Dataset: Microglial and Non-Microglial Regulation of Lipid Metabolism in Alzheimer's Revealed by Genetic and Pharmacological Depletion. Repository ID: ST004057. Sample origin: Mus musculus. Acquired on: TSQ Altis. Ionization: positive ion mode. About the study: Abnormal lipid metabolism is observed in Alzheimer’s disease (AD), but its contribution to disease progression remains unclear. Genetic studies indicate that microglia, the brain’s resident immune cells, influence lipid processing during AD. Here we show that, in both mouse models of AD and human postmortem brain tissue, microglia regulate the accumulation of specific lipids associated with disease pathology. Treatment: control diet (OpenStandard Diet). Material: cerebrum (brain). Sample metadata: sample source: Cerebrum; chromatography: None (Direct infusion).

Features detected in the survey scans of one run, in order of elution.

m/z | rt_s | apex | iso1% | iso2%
642.5 | 370 | 1.6e5 | - | -
979.7 | 370 | 2.2e5 | - | -
959.5 | 370 | 2.1e5 | - | -
929.0 | 370 | 2.1e5 | - | -
987.5 | 370 | 2.1e5 | - | -
995.0 | 370 | 2.1e5 | - | -
972.8 | 370 | 2.0e5 | - | -
916.3 | 370 | 1.9e5 | - | -
615.2 | 370 | 1.9e5 | - | -
908.4 | 370 | 1.8e5 | - | -
984.2 | 370 | 1.8e5 | - | -
649.9 | 370 | 1.7e5 | - | -
865.6 | 371 | 2.2e5 | - | -
705.3 | 371 | 2.0e5 | - | -
620.4 | 371 | 1.9e5 | - | -
648.7 | 371 | 1.7e5 | - | -
664.7 | 371 | 1.7e5 | - | -
659.2 | 371 | 1.5e5 | - | -
643.3 | 371 | 1.5e5 | - | -
641.2 | 371 | 1.3e5 | - | -
994.3 | 372 | 2.2e5 | - | -
720.7 | 372 | 2.2e5 | - | -
985.2 | 372 | 2.2e5 | - | -
966.0 | 372 | 2.1e5 | - | -
687.1 | 372 | 2.1e5 | - | -
978.8 | 372 | 2.0e5 | - | -
620.0 | 372 | 1.6e5 | - | -
605.6 | 372 | 1.6e5 | - | -
986.7 | 373 | 2.2e5 | - | -
670.9 | 373 | 2.2e5 | - | -
602.4 | 373 | 2.2e5 | - | -
650.8 | 373 | 2.1e5 | - | -
961.4 | 373 | 2.0e5 | - | -
615.9 | 373 | 1.9e5 | - | -
982.5 | 373 | 1.9e5 | - | -
728.5 | 373 | 1.9e5 | - | -
625.4 | 373 | 1.8e5 | - | -
604.4 | 373 | 1.8e5 | - | -
636.3 | 373 | 1.7e5 | - | -
720.2 | 373 | 1.7e5 | - | -
608.6 | 373 | 1.6e5 | - | -
998.5 | 374 | 2.1e5 | - | -
893.8 | 374 | 2.0e5 | - | -
647.7 | 374 | 2.0e5 | - | -
968.5 | 374 | 2.0e5 | - | -
649.5 | 374 | 1.8e5 | - | -
630.2 | 374 | 1.7e5 | - | -
886.9 | 374 | 2.2e5 | - | -
644.9 | 374 | 2.2e5 | - | -
715.7 | 374 | 2.2e5 | - | -
977.6 | 374 | 2.1e5 | 95 | -
657.5 | 374 | 2.1e5 | - | -
991.7 | 374 | 2.1e5 | - | -
922.1 | 374 | 2.0e5 | - | -
831.3 | 374 | 1.9e5 | - | -
942.8 | 374 | 1.9e5 | - | -
625.7 | 374 | 1.8e5 | - | -
658.4 | 374 | 1.8e5 | - | -
639.1 | 374 | 1.8e5 | - | -
894.4 | 375 | 2.2e5 | - | -
901.6 | 375 | 2.2e5 | - | -
689.6 | 375 | 2.2e5 | - | -
905.9 | 375 | 2.1e5 | - | -
867.0 | 375 | 2.1e5 | - | -
890.9 | 375 | 2.1e5 | - | -
953.6 | 375 | 2.0e5 | - | -
612.7 | 375 | 1.9e5 | - | -
974.3 | 375 | 1.8e5 | - | -
960.9 | 376 | 2.2e5 | - | -
617.4 | 376 | 2.2e5 | - | -
905.5 | 376 | 2.1e5 | - | -
703.4 | 376 | 2.0e5 | - | -
909.2 | 376 | 2.0e5 | - | -
957.9 | 376 | 1.8e5 | - | -
606.1 | 376 | 1.8e5 | - | -
656.2 | 376 | 1.7e5 | - | -
991.2 | 377 | 2.2e5 | - | -
676.4 | 377 | 2.1e5 | - | -
976.7 | 377 | 2.1e5 | - | -
938.1 | 377 | 1.8e5 | 83 | -
686.1 | 377 | 1.8e5 | - | -
690.1 | 377 | 1.7e5 | - | -
698.1 | 377 | 1.7e5 | - | -
954.8 | 378 | 2.2e5 | - | -
732.1 | 378 | 2.2e5 | - | -
634.9 | 378 | 2.2e5 | - | -
604.9 | 378 | 2.0e5 | - | -
924.6 | 378 | 2.0e5 | - | -
637.8 | 378 | 1.9e5 | - | -
873.1 | 378 | 1.9e5 | - | -
939.9 | 378 | 2.1e5 | - | -
932.2 | 378 | 2.1e5 | - | -
658.8 | 378 | 2.0e5 | - | -
726.9 | 379 | 2.2e5 | - | -
613.6 | 379 | 2.1e5 | - | -
960.4 | 379 | 2.0e5 | - | -
908.5 | 379 | 1.8e5 | - | -
643.9 | 379 | 1.6e5 | - | -
607.0 | 379 | 1.4e5 | - | -
642.9 | 380 | 2.2e5 | - | -
